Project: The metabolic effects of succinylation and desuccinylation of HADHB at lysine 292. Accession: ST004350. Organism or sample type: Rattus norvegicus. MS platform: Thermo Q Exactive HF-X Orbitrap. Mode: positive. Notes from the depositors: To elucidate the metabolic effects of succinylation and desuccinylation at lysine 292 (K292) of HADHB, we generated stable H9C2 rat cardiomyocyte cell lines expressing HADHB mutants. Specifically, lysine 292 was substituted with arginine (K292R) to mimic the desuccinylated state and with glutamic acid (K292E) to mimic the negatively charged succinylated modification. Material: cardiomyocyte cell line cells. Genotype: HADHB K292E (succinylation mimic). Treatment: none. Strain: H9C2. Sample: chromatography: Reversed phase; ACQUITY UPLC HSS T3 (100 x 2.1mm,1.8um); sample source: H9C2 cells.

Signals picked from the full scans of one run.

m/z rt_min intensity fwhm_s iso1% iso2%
187.0647 1.81 9.4e5 27 - -
280.1286 1.81 9.2e5 7 - -
251.0473 1.81 7.8e5 29 - -
297.0824 1.81 7.8e5 18 - -
447.1180 1.81 7.1e5 5 - -
125.0398 1.81 6.9e5 13 - -
317.1148 1.81 6.1e5 17 - -
85.0511 1.81 6.1e5 22 - -
87.0810 1.81 6.0e5 7 - -
352.1229 1.81 5.6e5 20 - -
328.1384 1.83 1.4e6 9 - -
343.8652 1.83 1.3e6 7 - -
161.0962 1.83 8.4e5 23 - -
214.0886 1.83 7.1e5 22 - -
255.2322 1.83 6.6e5 10 - -
212.0436 1.83 6.3e5 13 - -
195.1014 1.83 5.0e5 10 - -
271.6678 1.84 1.9e6 4 - -
212.1184 1.84 1.9e6 6 52 -
237.9783 1.84 7.4e5 13 - -
387.6988 1.84 5.9e5 6 - -
137.0251 1.84 5.9e5 21 - -
177.1023 1.85 1.8e6 12 - -
304.1832 1.85 1.7e6 5 52 -
180.1178 1.85 1.0e6 6 - -
241.2160 1.85 7.9e5 22 - -
158.0813 1.85 6.7e5 23 - -
549.9666 1.85 6.0e5 17 - -
620.9343 1.86 4.7e6 73 - -
193.9306 1.86 6.2e5 14 - -
164.9298 1.86 6.0e5 13 - -
112.0398 1.86 4.5e5 4 - -
95.0689 1.88 6.8e5 23 - -
428.7243 1.88 5.9e5 4 - -
181.9929 1.89 2.0e6 41 - -
267.1087 1.90 5.4e6 7 - -
104.9929 1.90 5.0e6 137 - -
257.1605 1.90 1.5e6 7 - -
253.1442 1.90 9.7e5 4 - -
262.1725 1.90 8.3e5 5 - -
163.1244 1.90 6.1e5 7 - -
139.0503 1.90 5.3e5 7 - -
112.8960 1.91 1.0e6 58 - -
208.6474 1.91 8.0e5 8 - -
111.5188 1.91 7.1e5 13 - -
286.5065 1.91 6.9e5 8 - -
174.1129 1.91 6.7e5 6 - -
205.0284 1.91 5.5e5 5 - -
215.1267 1.91 5.3e5 12 - -
191.1058 1.91 5.2e5 6 - -
145.0968 1.91 5.1e5 9 - -
141.1276 1.91 4.4e5 6 - -
396.0905 1.93 6.5e6 14 - -
137.0962 1.93 7.3e5 21 - -
257.4089 1.94 9.9e5 7 - -
261.1456 1.94 7.1e5 7 - -
398.0859 1.94 6.5e5 11 - -
195.1140 1.94 5.2e5 5 - -
182.0318 1.94 5.1e5 10 - -
125.0713 1.94 4.5e5 8 - -
201.1597 1.95 3.5e6 5 - -
206.0404 1.95 1.2e6 40 - -
478.7841 1.95 8.7e5 4 - -
161.0808 1.95 7.4e5 25 - -
397.0919 1.96 1.3e6 10 - -
568.9560 1.96 7.2e5 16 - -
434.9737 1.96 6.9e5 4 - -
199.9992 1.96 6.1e5 19 - -
223.1071 1.96 6.1e5 12 - -
82.0228 1.96 6.0e5 6 - -
172.9771 1.96 5.8e5 7 - -
332.9342 1.96 5.3e5 5 - -
146.9802 1.96 5.2e5 6 - -
137.5296 1.96 5.0e5 5 - -
196.0969 1.98 5.2e6 7 - -
434.4727 1.98 3.4e6 4 - -
434.2223 1.98 2.9e6 7 64 -
234.0799 1.98 1.0e6 10 - -
252.9972 1.98 7.3e5 19 - -
179.0703 1.98 6.5e5 7 - -
168.0657 1.98 6.1e5 21 - -
354.0781 1.99 7.7e5 12 - -
126.0332 1.99 7.7e5 8 - -
233.1581 1.99 6.3e5 7 - -
578.9637 1.99 5.9e5 4 - -
142.0500 1.99 4.6e5 6 - -
194.1177 2.00 2.9e6 30 - -
428.7481 2.00 1.5e6 4 - -
206.9917 2.00 1.1e6 47 - -
429.0887 2.00 7.1e5 25 - -
167.9985 2.00 6.6e5 13 - -
223.0963 2.00 6.2e5 18 - -
134.0270 2.00 6.0e5 4 - -
284.9717 2.00 5.2e5 10 - -
212.1498 2.01 1.3e6 7 - -
460.1930 2.01 9.5e5 5 - -
131.5338 2.01 9.4e5 22 - -
233.0786 2.01 9.0e5 10 - -
255.2323 2.01 8.4e5 8 - -
230.6425 2.01 8.4e5 5 - -
104.0307 2.01 8.0e5 22 - -
224.0401 2.01 7.4e5 23 - -
156.1019 2.01 5.9e5 7 - -
137.0712 2.01 5.8e5 7 - -
227.2001 2.01 5.3e5 13 - -
237.9448 2.01 4.1e5 9 - -
202.1072 2.03 6.2e6 8 12 -
339.0563 2.03 3.9e6 7 33 -
184.0971 2.03 3.5e6 7 - -
194.0379 2.03 2.2e6 5 - -
461.2113 2.03 1.7e6 7 - -
170.5623 2.03 1.6e6 8 - -
178.5488 2.03 1.5e6 7 - -
111.5224 2.03 1.4e6 49 - -
264.0815 2.03 9.1e5 10 - -
142.0862 2.03 8.3e5 29 - -
315.0635 2.03 7.7e5 6 - -
150.1276 2.03 6.8e5 13 - -
232.1541 2.04 5.7e6 10 - -
305.1825 2.04 2.0e6 4 - -
392.2099 2.04 1.8e6 4 43 -
158.0355 2.04 1.3e6 9 - -
419.3159 2.04 1.2e6 55 - -
223.6341 2.04 1.1e6 4 - -
258.0743 2.04 9.7e5 7 - -
372.0150 2.04 7.0e5 6 - -
99.0558 2.04 5.4e5 14 - -
371.3158 2.04 5.4e5 20 - -
313.2355 2.04 4.9e5 7 - -
215.1756 2.05 1.2e6 5 - -
239.0901 2.05 1.1e6 22 - -
684.1983 2.05 7.9e5 19 - -
202.9696 2.05 7.0e5 25 - -
196.0688 2.05 6.4e5 9 - -
200.1730 2.05 6.2e5 21 - -
148.0971 2.05 4.7e5 8 - -
167.0557 2.05 4.6e5 12 - -
139.0503 2.06 4.9e5 5 - -
228.2326 2.06 4.8e5 11 - -
141.9835 2.06 4.6e5 8 - -
187.0950 2.08 8.1e5 9 - -
170.0811 2.08 4.7e5 5 - -
354.5361 2.09 9.0e5 5 - -
309.6635 2.09 7.6e5 3 - -
234.1337 2.09 7.2e5 16 - -
102.0385 2.09 5.5e5 21 - -
391.2321 2.10 2.3e6 5 40 -
516.2276 2.10 1.1e6 7 - -
426.0000 2.10 1.0e6 5 - -
247.1290 2.10 1.0e6 12 - -
183.1011 2.10 8.0e5 22 - -
207.1746 2.10 7.0e5 8 - -
91.0280 2.10 5.5e5 8 - -
90.0747 2.10 5.3e5 8 - -
237.9783 2.10 5.0e5 4 - -
167.1430 2.10 4.3e5 9 - -
133.0649 2.10 4.3e5 6 - -
172.1334 2.11 8.6e5 7 - -
447.3464 2.11 6.5e5 21 - -
292.1026 2.11 6.5e5 8 - -
127.1233 2.11 5.2e5 5 - -
138.0175 2.11 4.7e5 7 - -
203.1393 2.13 1.3e6 7 - -
504.2637 2.13 1.2e6 4 - -
274.0919 2.13 1.2e6 8 - -
142.1226 2.13 1.1e6 54 - -
238.0276 2.13 6.8e5 22 - -
97.5148 2.13 5.3e5 7 - -
88.1127 2.13 4.4e5 7 - -
205.0091 2.14 1.4e6 79 - -
336.5137 2.14 1.2e6 5 - -
258.6634 2.14 9.5e5 4 - -
227.0601 2.14 8.5e5 39 - -
222.0552 2.14 6.9e5 11 - -
208.9910 2.14 6.5e5 24 - -
193.1224 2.14 5.0e5 7 - -
149.0963 2.15 8.2e5 17 - -
265.1696 2.16 2.1e6 4 - -
611.1829 2.16 1.1e6 58 - -
85.0514 2.16 6.1e5 4 - -
82.5377 2.18 2.0e6 15 - -
223.0211 2.18 1.2e6 6 - -
155.9934 2.18 1.1e6 9 - -
268.9980 2.18 1.0e6 48 - -
89.0089 2.18 7.5e5 7 - -
81.5212 2.19 7.4e6 200 - -
165.0511 2.19 2.0e6 102 - -
226.1227 2.19 1.1e6 5 - -
155.0704 2.19 1.1e6 25 - -
254.0920 2.20 2.4e6 8 - -
111.0441 2.20 2.3e6 10 - -
248.0847 2.20 1.2e6 4 - -
612.1817 2.20 1.2e6 31 - -
201.0894 2.20 1.2e6 10 - -
190.0842 2.21 4.7e6 5 - -
146.0911 2.21 4.6e6 5 - -
134.0901 2.21 4.3e6 5 - -
145.0840 2.21 4.0e6 6 - -
270.1358 2.21 2.7e6 3 - -
118.0734 2.21 2.6e6 5 - -
